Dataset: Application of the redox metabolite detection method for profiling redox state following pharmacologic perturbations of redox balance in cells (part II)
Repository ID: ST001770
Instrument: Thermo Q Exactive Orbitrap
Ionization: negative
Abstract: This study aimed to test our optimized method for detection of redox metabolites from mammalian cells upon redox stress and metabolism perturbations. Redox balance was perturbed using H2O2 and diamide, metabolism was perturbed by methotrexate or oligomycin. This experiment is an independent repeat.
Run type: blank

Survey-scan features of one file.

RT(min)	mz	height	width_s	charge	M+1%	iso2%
7.85	299.045	1.6e4	7	-	-	-
7.85	269.212	1.5e4	9	-	-	-
7.85	239.930	1.5e4	20	-	-	-
7.85	306.986	1.5e4	37	-	-	-
7.85	251.149	1.4e4	15	-	-	-
7.85	501.945	1.3e4	9	-	-	-
7.85	288.920	1.3e4	20	-	-	-
7.85	244.986	1.3e4	15	-	-	-
7.85	134.982	1.3e4	13	-	-	-
7.85	381.204	1.3e4	7	-	-	-
7.89	120.997	2.2e4	13	-	-	-
7.89	174.041	2.2e4	20	-	-	-
7.89	93.019	2.2e4	22	-	-	-
7.89	291.895	2.0e4	13	-	-	-
7.89	197.082	1.8e4	9	-	-	-
7.89	182.932	1.7e4	13	-	-	-
7.89	167.054	1.5e4	11	-	-	-
7.89	477.930	1.4e4	7	-	-	-
7.93	213.143	2.5e4	9	-	-	-
7.93	225.150	2.0e4	9	-	-	-
7.93	194.940	1.9e4	15	-	-	-
7.93	134.973	1.5e4	9	-	-	-
7.96	333.880	2.6e4	21	-	-	-
7.96	173.958	2.1e4	33	-	-	-
7.96	344.854	2.0e4	12	-	-	-
7.96	251.016	1.5e4	24	-	-	-
7.96	278.882	1.3e4	7	-	-	-
7.96	223.109	1.3e4	9	-	-	-
8.00	165.026	2.7e4	11	-	-	-
8.00	127.004	2.6e4	33	-	-	-
8.00	212.075	2.1e4	9	-	-	-
8.00	249.171	1.9e4	35	-	-	-
8.00	168.013	1.8e4	13	-	-	-
8.00	180.067	1.7e4	9	-	-	-
8.00	353.896	1.6e4	7	-	-	-
8.00	107.934	1.5e4	9	-	-	-
8.00	433.951	1.3e4	11	-	-	-
8.00	165.056	1.3e4	9	-	-	-
8.00	431.031	1.3e4	7	-	-	-
8.00	229.145	1.3e4	10	-	-	-
8.04	278.941	2.1e4	10	-	-	-
8.04	159.103	2.0e4	15	-	-	-
8.04	121.066	2.0e4	9	-	-	-
8.04	250.921	1.9e4	9	-	-	-
8.04	123.009	1.7e4	35	-	-	-
8.04	227.093	1.4e4	8	-	-	-
8.07	116.072	2.6e4	22	-	-	-
8.07	111.045	2.3e4	11	-	-	-
8.07	293.195	1.7e4	26	-	-	-
8.07	120.972	1.7e4	9	-	-	-
8.07	266.038	1.7e4	7	-	-	-
8.07	136.863	1.6e4	9	-	-	-
8.07	261.132	1.5e4	17	-	-	-
8.07	306.918	1.4e4	15	-	-	-
8.07	464.992	1.4e4	17	-	-	-
8.07	295.167	1.4e4	9	-	-	-
8.07	259.107	1.3e4	9	-	-	-
8.07	252.091	1.3e4	11	-	-	-
8.11	194.082	3.0e4	61	-	-	-
8.11	134.961	2.7e4	17	-	-	-
8.11	80.012	2.5e4	28	-	-	-
8.11	153.092	2.3e4	9	-	-	-
8.11	119.035	2.3e4	28	-	-	-
8.11	164.036	2.2e4	15	-	-	-
8.11	264.038	2.0e4	22	-	-	-
8.11	211.145	1.7e4	9	-	-	-
8.11	466.989	1.5e4	13	-	-	-
8.11	223.109	1.5e4	4	-	-	-
8.14	72.993	2.5e4	44	-	-	-
8.14	127.040	2.4e4	28	-	-	-
8.14	114.020	2.3e4	20	-	-	-
8.14	136.041	2.3e4	17	-	-	-
8.14	118.952	2.2e4	26	-	-	-
8.14	362.877	2.0e4	6	-	-	-
8.14	181.014	2.0e4	17	-	-	-
8.14	506.833	1.9e4	7	-	-	-
8.14	213.143	1.8e4	22	-	-	-
8.14	338.896	1.7e4	13	-	-	-
8.14	327.986	1.5e4	9	-	-	-
8.14	126.020	1.4e4	9	-	-	-
8.18	292.906	2.3e4	9	-	-	-
8.18	156.067	2.2e4	24	-	-	-
8.18	126.031	1.8e4	9	-	-	-
8.18	353.877	1.8e4	15	-	-	-
8.18	289.897	1.8e4	4	-	-	-
8.18	229.072	1.7e4	11	-	-	-
8.18	232.925	1.7e4	14	-	-	-
8.18	88.041	1.6e4	13	-	-	-
8.18	272.923	1.4e4	12	-	-	-
8.22	151.077	2.4e4	13	-	-	-
8.22	112.987	2.0e4	17	-	-	-
8.22	78.959	1.9e4	33	-	-	-
8.22	280.874	1.6e4	37	-	-	-
8.22	297.886	1.6e4	7	-	-	-
8.25	250.920	2.1e4	11	-	-	-
8.25	96.009	1.6e4	9	-	-	-
8.25	505.979	1.4e4	9	-	-	-
8.29	125.024	2.9e4	52	-	-	-
8.29	288.920	2.1e4	9	-	-	-
8.29	119.035	2.1e4	17	-	-	-
8.29	254.926	1.9e4	16	-	-	-
8.29	192.103	1.8e4	9	-	-	-
8.29	306.918	1.8e4	10	-	-	-
8.29	523.940	1.5e4	10	-	-	-
8.29	142.051	1.5e4	9	-	-	-
8.29	133.014	1.5e4	11	-	-	-
8.29	517.922	1.3e4	11	-	-	-
8.29	235.905	1.3e4	9	-	-	-
8.33	201.113	2.8e4	35	-	-	-
8.33	124.040	2.2e4	35	-	-	-
8.33	330.166	2.0e4	4	-	-	-
8.33	330.872	1.6e4	11	-	-	-
8.33	393.957	1.5e4	4	-	-	-
8.33	240.144	1.5e4	33	-	-	-
8.33	308.882	1.5e4	13	-	-	-
8.33	249.997	1.5e4	11	-	-	-
8.33	287.923	1.5e4	11	-	-	-
8.33	244.992	1.5e4	15	-	-	-
8.33	330.913	1.4e4	14	-	-	-
8.36	291.895	2.6e4	10	-	-	-
8.36	120.997	2.3e4	68	-	-	-
8.36	458.859	1.9e4	16	-	-	-
8.36	309.174	1.8e4	11	-	-	-
8.36	240.022	1.6e4	24	-	-	-
8.36	246.898	1.5e4	8	-	-	-
8.36	406.858	1.5e4	13	-	-	-
8.38	264.037	2.1e4	10	-	-	-
8.40	153.092	2.5e4	28	-	-	-
8.40	121.066	2.4e4	11	-	-	-
8.40	173.118	2.3e4	9	-	-	-
8.40	500.815	2.3e4	14	-	-	-
8.40	239.924	2.1e4	10	-	-	-
8.40	215.093	2.0e4	26	-	-	-
8.40	150.002	2.0e4	13	-	-	-
8.40	245.039	1.9e4	20	-	-	-
8.40	255.901	1.8e4	8	-	-	-
8.40	86.025	1.8e4	9	-	-	-
8.40	306.986	1.8e4	7	-	-	-
8.40	173.978	1.8e4	9	-	-	-
8.40	420.864	1.7e4	4	-	-	-
8.40	406.903	1.6e4	9	-	-	-
8.40	370.862	1.3e4	9	-	-	-
8.44	207.012	2.2e4	11	-	-	-
8.44	111.045	2.1e4	11	-	-	-
8.44	292.906	2.1e4	9	-	-	-
8.44	96.985	2.0e4	15	-	-	-
8.44	134.073	2.0e4	13	-	-	-
8.44	239.930	1.8e4	5	-	-	-
8.44	236.174	1.8e4	11	-	-	-
8.44	262.153	1.7e4	13	-	-	-
8.44	505.979	1.6e4	11	-	-	-
8.44	262.145	1.5e4	15	-	-	-
8.44	341.197	1.4e4	17	-	-	-
8.46	298.914	1.6e4	15	-	-	-
8.47	277.145	2.6e4	27	-	-	-
8.47	153.042	1.9e4	13	-	-	-
8.47	168.013	1.6e4	15	-	-	-
8.47	346.888	1.4e4	11	-	-	-
8.49	428.825	1.5e4	23	-	-	-
8.51	250.948	2.9e4	32	-	-	-
8.51	395.982	2.7e4	12	-	-	-
8.51	88.040	2.4e4	13	-	-	-
8.51	220.937	2.4e4	9	-	-	-
8.51	272.924	2.4e4	9	-	-	-
8.51	338.896	2.1e4	12	-	-	-
8.51	354.892	1.8e4	9	-	-	-
8.51	225.150	1.8e4	9	-	-	-
8.51	386.870	1.7e4	22	-	-	-
8.51	309.893	1.6e4	11	-	-	-
8.51	306.918	1.3e4	9	-	-	-
8.51	261.132	1.3e4	15	-	-	-
8.55	254.919	2.0e4	8	-	-	-
8.55	245.039	1.8e4	11	-	-	-
8.55	123.009	1.7e4	15	-	-	-
8.55	304.861	1.5e4	9	-	-	-
8.55	450.817	1.4e4	26	-	-	-
8.55	251.165	1.3e4	22	-	-	-
8.58	211.134	2.4e4	22	-	-	-
8.58	221.182	2.3e4	6	-	-	-
8.58	173.958	2.1e4	22	-	-	-
8.58	227.129	2.1e4	7	-	-	-
8.58	410.825	2.1e4	7	-	-	-
8.58	289.897	2.0e4	20	-	-	-
8.58	236.174	2.0e4	6	-	-	-
8.58	232.925	1.9e4	17	-	-	-
8.58	341.869	1.8e4	12	-	-	-
8.58	174.041	1.8e4	11	-	-	-
8.58	229.935	1.6e4	8	-	-	-
8.58	172.970	1.6e4	15	-	-	-
8.58	322.863	1.5e4	8	-	-	-
8.62	198.990	2.7e4	15	-	-	-
8.62	201.113	2.5e4	20	-	-	-
8.62	240.144	1.8e4	11	-	-	-
8.62	275.013	1.5e4	11	-	-	-
8.62	130.096	1.4e4	13	-	-	-
8.65	201.077	2.4e4	48	-	-	-
8.65	199.134	2.1e4	15	-	-	-
8.65	314.899	2.0e4	28	-	-	-
8.65	353.896	1.9e4	7	-	-	-
8.65	298.914	1.9e4	9	-	-	-
